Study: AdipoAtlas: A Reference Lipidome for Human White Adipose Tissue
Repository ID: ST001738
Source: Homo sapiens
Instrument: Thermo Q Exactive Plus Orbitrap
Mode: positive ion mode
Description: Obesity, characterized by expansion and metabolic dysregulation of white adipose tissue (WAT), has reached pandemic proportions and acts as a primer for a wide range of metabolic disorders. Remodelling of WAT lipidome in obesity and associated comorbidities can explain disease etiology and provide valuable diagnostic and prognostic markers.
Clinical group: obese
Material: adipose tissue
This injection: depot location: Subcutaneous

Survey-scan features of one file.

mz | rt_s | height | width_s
764.608 | 400 | 1.5e6 | 5
768.090 | 400 | 1.2e6 | 4
774.588 | 400 | 1.1e6 | 4
797.528 | 400 | 1.0e6 | 9
857.598 | 400 | 7.2e5 | 3
759.609 | 400 | 7.2e5 | 8
399.264 | 400 | 6.9e5 | 7
766.535 | 400 | 5.9e5 | 4
792.572 | 400 | 5.0e5 | 5
856.538 | 400 | 4.3e5 | 7
188.401 | 400 | 4.2e5 | 5
1157.862 | 400 | 4.0e5 | 5
726.541 | 400 | 3.9e5 | 5
739.598 | 400 | 3.8e5 | 5
189.891 | 400 | 3.6e5 | 6
751.601 | 400 | 3.4e5 | 6
1148.340 | 400 | 3.3e5 | 6
776.096 | 400 | 3.3e5 | 4
758.513 | 400 | 2.7e5 | 12
808.521 | 400 | 2.5e5 | 6
802.667 | 400 | 2.5e5 | 9
188.652 | 400 | 2.4e5 | 5
817.577 | 400 | 2.4e5 | 4
545.026 | 400 | 2.2e5 | 10
777.619 | 400 | 2.1e5 | 3
712.525 | 401 | 1.1e6 | 5
165.051 | 401 | 8.7e5 | 6
776.073 | 401 | 8.3e5 | 6
767.543 | 401 | 5.9e5 | 4
767.082 | 401 | 5.4e5 | 6
775.065 | 401 | 5.4e5 | 3
851.581 | 401 | 3.3e5 | 7
811.668 | 401 | 2.7e5 | 3
1146.364 | 401 | 2.3e5 | 6
818.639 | 401 | 2.0e5 | 7
1151.364 | 401 | 2.0e5 | 7
396.786 | 401 | 6.3e5 | 5
170.027 | 401 | 2.1e5 | 12
1137.345 | 401 | 2.0e5 | 7
770.509 | 402 | 9.5e5 | 6
769.052 | 402 | 7.2e5 | 9
758.063 | 402 | 6.7e5 | 5
759.069 | 402 | 5.9e5 | 4
764.536 | 402 | 3.7e5 | 6
766.073 | 402 | 3.7e5 | 7
762.060 | 402 | 2.9e5 | 5
1133.861 | 402 | 2.6e5 | 3
183.136 | 402 | 2.4e5 | 6
688.528 | 402 | 2.1e5 | 8
769.557 | 402 | 1.1e6 | 9
385.754 | 402 | 7.9e5 | 6
531.827 | 402 | 3.9e5 | 3
1135.331 | 402 | 2.9e5 | 4
738.581 | 402 | 2.8e5 | 7
396.284 | 403 | 8.1e5 | 8
766.045 | 403 | 4.8e5 | 6
768.045 | 403 | 4.3e5 | 5
745.054 | 403 | 3.6e5 | 7
323.181 | 403 | 2.6e5 | 5
771.513 | 403 | 4.5e5 | 8
755.082 | 403 | 3.8e5 | 4
391.772 | 403 | 3.4e5 | 3
763.065 | 403 | 2.9e5 | 5
774.530 | 403 | 2.4e5 | 6
531.325 | 404 | 5.0e5 | 6
765.065 | 404 | 3.9e5 | 4
407.275 | 404 | 3.0e5 | 3
158.973 | 404 | 8.5e5 | 10
765.543 | 404 | 5.1e5 | 6
757.053 | 404 | 4.6e5 | 7
756.045 | 404 | 4.5e5 | 7
752.535 | 404 | 3.2e5 | 5
214.085 | 404 | 3.0e5 | 2
497.307 | 404 | 2.1e5 | 6
718.539 | 405 | 2.1e6 | 5
748.623 | 405 | 1.4e6 | 5
772.525 | 405 | 1.3e6 | 5
386.762 | 405 | 7.4e5 | 8
838.555 | 405 | 7.3e5 | 6
832.537 | 405 | 5.6e5 | 5
807.519 | 405 | 5.6e5 | 11
730.573 | 405 | 5.3e5 | 5
836.539 | 405 | 4.8e5 | 7
183.640 | 405 | 3.8e5 | 5
798.564 | 405 | 3.2e5 | 7
727.509 | 405 | 3.1e5 | 6
753.543 | 405 | 3.0e5 | 5
740.521 | 405 | 2.9e5 | 8
800.580 | 405 | 2.8e5 | 8
395.767 | 405 | 2.8e5 | 5
830.522 | 405 | 2.7e5 | 5
755.037 | 405 | 2.6e5 | 4
1136.841 | 405 | 2.5e5 | 4
392.780 | 405 | 2.3e5 | 7
1122.325 | 405 | 2.1e5 | 4
792.624 | 405 | 2.0e5 | 4
763.994 | 405 | 2.0e5 | 9
742.536 | 405 | 2.2e6 | 5
544.357 | 405 | 5.1e5 | 10
430.229 | 405 | 3.0e5 | 6
751.527 | 405 | 2.4e5 | 3
822.601 | 405 | 2.4e5 | 4
829.532 | 406 | 3.8e5 | 12
214.084 | 406 | 4.3e5 | 5
741.527 | 406 | 3.2e5 | 4
726.505 | 407 | 6.6e5 | 6
824.576 | 407 | 2.0e5 | 9
199.039 | 407 | 1.9e6 | 5
496.304 | 407 | 9.8e5 | 19
744.494 | 407 | 5.2e5 | 8
810.523 | 407 | 4.2e5 | 6
743.037 | 407 | 3.7e5 | 6
804.506 | 407 | 2.8e5 | 6
207.123 | 407 | 2.2e5 | 5
182.118 | 407 | 1.9e5 | 6
159.970 | 408 | 2.4e6 | 62
175.985 | 408 | 1.9e6 | 19
298.186 | 408 | 7.8e5 | 6
291.075 | 408 | 6.8e5 | 6
291.084 | 408 | 4.8e5 | 6
372.746 | 408 | 4.7e5 | 5
379.772 | 408 | 3.6e5 | 6
235.118 | 408 | 2.5e5 | 6
165.051 | 409 | 2.1e6 | 7
297.092 | 409 | 2.0e6 | 8
692.523 | 409 | 1.1e6 | 6
706.573 | 409 | 9.5e5 | 6
496.806 | 409 | 5.0e5 | 22
772.549 | 409 | 4.1e5 | 6
714.505 | 409 | 2.9e5 | 4
214.096 | 409 | 2.8e5 | 3
379.095 | 409 | 2.6e5 | 5
728.555 | 409 | 2.6e5 | 6
487.299 | 409 | 2.0e5 | 7
351.002 | 410 | 2.6e5 | 12
202.994 | 411 | 7.0e5 | 59
521.297 | 411 | 1.9e5 | 16
678.507 | 411 | 1.8e6 | 6
280.954 | 411 | 8.5e5 | 43
156.042 | 411 | 3.1e5 | 7
313.066 | 411 | 2.7e5 | 9
776.580 | 411 | 2.6e5 | 10
284.973 | 411 | 2.0e5 | 18
178.144 | 411 | 2.0e5 | 6
714.541 | 412 | 6.4e5 | 6
700.489 | 412 | 3.9e5 | 5
362.957 | 412 | 3.1e5 | 25
796.546 | 412 | 2.3e5 | 13
775.569 | 412 | 2.0e5 | 9
282.950 | 413 | 3.1e5 | 40
520.795 | 413 | 2.7e5 | 16
344.985 | 414 | 6.3e5 | 32
206.028 | 414 | 1.9e5 | 31
185.059 | 414 | 1.9e5 | 27
199.039 | 414 | 2.5e6 | 20
222.005 | 414 | 1.4e6 | 45
774.565 | 414 | 4.6e5 | 12
202.000 | 414 | 3.3e5 | 57
518.318 | 415 | 1.6e6 | 43
297.991 | 415 | 3.5e5 | 45
786.509 | 415 | 2.0e5 | 15
175.985 | 416 | 1.9e6 | 52
211.013 | 416 | 1.2e6 | 79
176.023 | 416 | 9.9e5 | 38
193.986 | 416 | 3.8e5 | 53
223.097 | 416 | 3.5e5 | 65
245.079 | 416 | 2.5e5 | 35
177.981 | 416 | 6.9e5 | 72
217.050 | 416 | 6.0e5 | 37
214.085 | 417 | 4.5e5 | 12
262.982 | 417 | 1.7e6 | 44
158.973 | 417 | 1.1e6 | 50
177.055 | 417 | 5.7e5 | 107
785.506 | 417 | 3.9e5 | 20
176.983 | 417 | 3.6e5 | 58
247.004 | 417 | 3.4e5 | 39
301.141 | 417 | 1.9e5 | 38
529.682 | 418 | 2.0e5 | 17
214.085 | 418 | 4.4e5 | 7
198.951 | 419 | 3.6e5 | 52
239.978 | 419 | 2.3e5 | 45
165.001 | 419 | 1.9e5 | 46
164.967 | 420 | 2.6e5 | 74
198.989 | 420 | 8.2e5 | 53
201.072 | 420 | 5.4e5 | 37
159.016 | 420 | 2.7e5 | 46
511.328 | 422 | 4.2e5 | 6
161.968 | 422 | 3.8e5 | 83
830.034 | 423 | 2.5e5 | 16
559.033 | 424 | 4.3e5 | 30
153.064 | 424 | 2.5e5 | 43
182.032 | 425 | 4.5e5 | 56
167.049 | 425 | 4.1e5 | 61
790.560 | 425 | 3.7e5 | 7
474.291 | 425 | 2.9e5 | 17
179.035 | 425 | 2.6e5 | 24
559.702 | 425 | 2.2e5 | 15
315.964 | 425 | 2.1e5 | 51
256.965 | 426 | 2.3e5 | 47
545.286 | 426 | 2.1e5 | 14
173.079 | 427 | 2.5e5 | 46
542.809 | 427 | 3.0e5 | 25
559.368 | 428 | 4.1e5 | 18
182.058 | 429 | 1.9e5 | 6
166.084 | 430 | 7.2e5 | 6
183.062 | 431 | 1.1e6 | 53
166.052 | 431 | 3.5e5 | 58
553.339 | 431 | 2.2e5 | 8
162.969 | 431 | 5.4e5 | 170
165.051 | 433 | 2.5e6 | 27
189.074 | 433 | 3.0e5 | 40
184.145 | 433 | 6.3e5 | 56
158.154 | 435 | 8.8e5 | 47
807.519 | 435 | 3.2e5 | 15
357.092 | 436 | 1.9e5 | 6
180.979 | 436 | 2.5e6 | 19
341.119 | 436 | 1.3e6 | 6
170.129 | 436 | 4.9e5 | 51
342.213 | 437 | 1.1e6 | 7
335.110 | 437 | 7.4e5 | 5
335.102 | 437 | 4.5e5 | 5
583.052 | 438 | 2.0e5 | 15
165.051 | 438 | 2.4e6 | 2
540.331 | 438 | 2.0e6 | 46
214.085 | 439 | 5.1e5 | 7
235.913 | 440 | 2.3e5 | 34
232.120 | 440 | 3.8e5 | 45
544.358 | 441 | 2.8e5 | 17
541.334 | 442 | 4.1e5 | 29
165.051 | 442 | 2.1e6 | 5
852.047 | 443 | 2.1e5 | 12
214.085 | 444 | 5.4e5 | 15
233.915 | 444 | 2.5e5 | 33
574.377 | 445 | 2.4e5 | 8
815.701 | 446 | 2.2e6 | 8
210.059 | 446 | 8.2e5 | 71
650.440 | 446 | 5.0e5 | 7
573.708 | 446 | 4.3e5 | 29
851.545 | 446 | 2.0e5 | 14
496.806 | 446 | 1.9e5 | 17
427.328 | 447 | 3.2e5 | 9
165.051 | 448 | 2.3e6 | 13
158.154 | 448 | 8.1e5 | 17
533.341 | 449 | 3.5e5 | 7
204.135 | 450 | 5.4e5 | 6
803.701 | 450 | 2.0e5 | 10
562.344 | 450 | 2.0e6 | 53
789.685 | 450 | 1.2e6 | 9
817.717 | 450 | 2.5e5 | 7
564.822 | 451 | 2.1e5 | 16
496.304 | 452 | 3.4e5 | 20
563.347 | 453 | 4.6e5 | 30
761.654 | 453 | 8.0e5 | 8
186.996 | 453 | 4.7e5 | 5
159.031 | 454 | 3.7e5 | 60
559.033 | 454 | 3.1e5 | 21
839.701 | 455 | 4.0e5 | 7
762.657 | 455 | 4.0e5 | 7
755.604 | 455 | 3.6e5 | 6
562.846 | 456 | 1.2e6 | 32
851.641 | 456 | 9.4e5 | 8
825.685 | 456 | 7.3e5 | 8
849.625 | 456 | 6.0e5 | 6
849.682 | 456 | 2.9e5 | 8
731.607 | 456 | 2.7e5 | 11
425.813 | 456 | 9.4e5 | 8
184.073 | 456 | 3.9e5 | 3
417.323 | 456 | 3.0e5 | 7
836.168 | 456 | 2.4e5 | 7
830.033 | 456 | 2.2e5 | 9
597.728 | 456 | 1.9e5 | 7
835.160 | 457 | 1.9e5 | 5
212.074 | 457 | 1.4e6 | 67
160.023 | 457 | 2.3e5 | 22
425.312 | 458 | 1.8e6 | 8
434.298 | 458 | 2.8e5 | 8
733.622 | 458 | 2.6e6 | 7
841.716 | 458 | 6.7e5 | 9
418.331 | 458 | 4.5e5 | 10
826.688 | 458 | 4.1e5 | 8
559.367 | 458 | 3.3e5 | 14
911.653 | 458 | 2.7e5 | 8
435.807 | 458 | 2.5e5 | 8
831.652 | 458 | 2.3e5 | 8
850.686 | 458 | 2.0e5 | 8
828.704 | 459 | 1.4e6 | 10
419.813 | 459 | 3.2e5 | 5
446.833 | 459 | 2.2e5 | 8
214.095 | 460 | 4.8e5 | 11
827.700 | 460 | 2.7e6 | 9
165.051 | 460 | 1.9e6 | 10
797.654 | 460 | 1.3e6 | 8
821.651 | 460 | 1.1e6 | 9
837.676 | 460 | 6.1e5 | 7
719.606 | 460 | 2.9e5 | 6
829.532 | 460 | 2.8e5 | 12
419.311 | 461 | 5.6e5 | 8
818.642 | 461 | 2.6e5 | 7
435.306 | 461 | 4.2e5 | 10
826.656 | 461 | 2.1e5 | 4
412.806 | 462 | 6.4e5 | 6
823.610 | 462 | 2.6e5 | 9
727.574 | 463 | 8.1e5 | 15
372.272 | 464 | 2.6e5 | 7
807.635 | 465 | 2.0e6 | 8
783.638 | 465 | 1.7e6 | 7
412.304 | 465 | 1.4e6 | 8
771.638 | 465 | 1.3e6 | 7
823.667 | 465 | 6.7e5 | 12
838.686 | 465 | 4.7e5 | 12
588.384 | 465 | 3.5e5 | 15
420.320 | 465 | 3.2e5 | 11
691.575 | 465 | 2.9e5 | 7
819.650 | 465 | 2.8e5 | 6
158.118 | 465 | 2.4e5 | 5
434.327 | 465 | 2.1e5 | 9
421.290 | 465 | 2.1e5 | 6
830.720 | 465 | 3.7e5 | 12
825.625 | 465 | 2.8e5 | 11
442.811 | 466 | 2.3e5 | 5
588.718 | 466 | 2.9e5 | 13
388.801 | 467 | 1.2e6 | 7
413.312 | 467 | 1.1e6 | 9
837.683 | 467 | 8.0e5 | 12
831.695 | 467 | 7.4e5 | 7
795.635 | 467 | 3.7e5 | 9
433.825 | 467 | 3.7e5 | 10
406.304 | 467 | 1.9e5 | 9
426.337 | 467 | 1.9e5 | 9
806.641 | 467 | 2.1e5 | 7
397.787 | 468 | 2.4e5 | 4
792.626 | 468 | 2.3e5 | 7
399.296 | 469 | 7.0e5 | 7
398.288 | 469 | 5.0e5 | 6
215.096 | 469 | 2.0e5 | 13
781.620 | 469 | 2.0e6 | 7
737.641 | 469 | 1.5e6 | 7
677.560 | 469 | 1.1e6 | 6
790.678 | 469 | 9.6e5 | 9
779.604 | 469 | 7.7e5 | 7
158.973 | 469 | 7.7e5 | 7
829.716 | 469 | 6.0e5 | 14
389.302 | 469 | 5.7e5 | 6
832.698 | 469 | 3.6e5 | 8
776.603 | 469 | 2.7e5 | 6
427.829 | 469 | 2.3e5 | 10
414.315 | 469 | 1.9e5 | 7
817.707 | 470 | 1.8e6 | 15
743.606 | 470 | 1.0e6 | 6
767.604 | 470 | 3.6e5 | 6
797.594 | 470 | 3.4e5 | 5
804.693 | 470 | 3.1e5 | 10
419.809 | 470 | 2.8e5 | 6
777.605 | 470 | 2.4e5 | 9
805.679 | 470 | 2.2e5 | 8
791.618 | 470 | 2.2e5 | 6
300.301 | 470 | 3.5e5 | 8
425.836 | 470 | 2.4e5 | 10
427.328 | 471 | 3.3e5 | 14
214.095 | 471 | 3.7e5 | 10
228.069 | 472 | 4.4e5 | 75
384.272 | 472 | 7.3e5 | 5
767.547 | 472 | 1.9e5 | 5
200.997 | 473 | 2.6e6 | 8
165.051 | 473 | 1.8e6 | 10
751.572 | 473 | 1.4e6 | 5
405.794 | 473 | 5.5e5 | 5
769.562 | 473 | 3.4e5 | 6
385.145 | 473 | 3.3e5 | 4
386.238 | 473 | 3.0e5 | 5
379.137 | 473 | 2.8e5 | 5
518.819 | 473 | 2.7e5 | 10
779.112 | 473 | 2.1e5 | 6
750.579 | 473 | 2.0e5 | 5
222.055 | 473 | 2.0e5 | 3
385.280 | 473 | 1.4e6 | 6
363.163 | 473 | 1.2e6 | 5
715.575 | 473 | 1.1e6 | 6
341.181 | 473 | 7.0e5 | 6
764.594 | 473 | 2.5e5 | 6
414.780 | 473 | 2.4e5 | 7
378.272 | 473 | 2.3e5 | 6
397.805 | 473 | 2.3e5 | 6
740.574 | 473 | 2.2e5 | 5
158.013 | 474 | 1.5e6 | 7
158.973 | 474 | 6.7e5 | 8
214.084 | 474 | 4.8e5 | 5
518.317 | 474 | 4.2e5 | 11
735.555 | 474 | 2.1e5 | 6
852.046 | 474 | 2.0e5 | 14
214.095 | 475 | 4.0e5 | 7
555.354 | 475 | 3.5e5 | 5
736.565 | 475 | 3.5e5 | 5
765.096 | 475 | 2.4e5 | 7
801.543 | 475 | 7.1e5 | 8
739.572 | 475 | 5.2e5 | 5
716.578 | 475 | 4.6e5 | 6
1073.831 | 475 | 4.2e5 | 6
731.535 | 475 | 4.1e5 | 7
448.342 | 475 | 3.3e5 | 5
